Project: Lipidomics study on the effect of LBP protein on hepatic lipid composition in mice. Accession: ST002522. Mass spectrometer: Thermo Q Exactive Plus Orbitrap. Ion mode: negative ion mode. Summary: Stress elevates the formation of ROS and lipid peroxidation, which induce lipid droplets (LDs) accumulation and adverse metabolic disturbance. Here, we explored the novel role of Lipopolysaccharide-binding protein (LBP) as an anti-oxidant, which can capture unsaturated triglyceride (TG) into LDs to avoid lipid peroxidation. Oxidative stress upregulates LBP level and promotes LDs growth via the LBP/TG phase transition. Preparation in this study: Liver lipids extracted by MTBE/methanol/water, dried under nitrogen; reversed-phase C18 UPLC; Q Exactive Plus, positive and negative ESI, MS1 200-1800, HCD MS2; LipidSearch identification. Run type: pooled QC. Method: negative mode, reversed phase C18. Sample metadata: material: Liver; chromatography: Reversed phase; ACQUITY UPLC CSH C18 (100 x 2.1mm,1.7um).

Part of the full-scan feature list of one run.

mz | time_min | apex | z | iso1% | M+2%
887.5574 | 10.92 | 1.8e5 | - | - | -
912.5309 | 10.92 | 1.8e5 | 1 | 49 | -
910.5121 | 10.92 | 1.7e5 | - | - | -
851.5572 | 10.92 | 1.6e5 | - | - | -
984.5110 | 10.92 | 1.5e5 | - | - | -
711.5164 | 10.92 | 1.4e5 | - | - | -
645.5393 | 10.92 | 1.3e5 | - | - | -
610.5381 | 10.92 | 1.1e5 | - | - | -
585.4847 | 10.92 | 1.0e5 | - | - | -
213.0751 | 10.92 | 8.1e4 | - | - | -
980.5178 | 10.92 | 7.0e4 | - | - | -
915.5932 | 10.94 | 2.8e5 | 1 | 50 | -
814.5925 | 10.94 | 2.8e5 | - | - | -
821.5462 | 10.94 | 1.6e5 | - | - | -
928.5252 | 10.96 | 6.0e5 | 1 | 48 | -
678.4291 | 10.96 | 5.9e5 | 1 | 42 | -
586.4938 | 10.96 | 5.7e5 | 1 | 45 | -
810.5960 | 10.96 | 4.6e5 | 1 | 51 | 12
980.5765 | 10.96 | 2.9e5 | 1 | 41 | -
932.6343 | 10.96 | 2.7e5 | 1 | 75 | -
613.5131 | 10.96 | 2.3e5 | - | - | -
922.5098 | 10.96 | 1.9e5 | - | - | -
996.5129 | 10.96 | 1.6e5 | - | - | -
938.4799 | 10.96 | 1.4e5 | - | - | -
1048.5641 | 10.96 | 1.1e5 | - | - | -
850.5085 | 10.96 | 1.0e5 | 1 | 75 | -
762.5404 | 10.96 | 8.8e4 | - | - | -
228.7968 | 10.96 | 7.9e4 | - | - | -
834.5729 | 10.98 | 1.5e5 | 1 | 47 | -
211.1507 | 10.98 | 1.2e5 | - | - | -
950.6049 | 11.01 | 5.6e5 | 1 | 58 | -
224.8016 | 11.01 | 4.7e5 | - | - | -
584.5232 | 11.01 | 4.7e5 | 1 | 45 | -
974.6059 | 11.01 | 4.2e5 | 1 | 56 | 25
674.5092 | 11.01 | 3.2e5 | - | - | -
1562.1053 | 11.01 | 2.7e5 | 1 | 75 | -
852.5117 | 11.01 | 1.8e5 | - | - | -
214.9958 | 11.01 | 1.7e5 | - | - | -
1568.1547 | 11.01 | 1.3e5 | 1 | 132 | -
1018.5930 | 11.01 | 1.2e5 | 1 | 60 | -
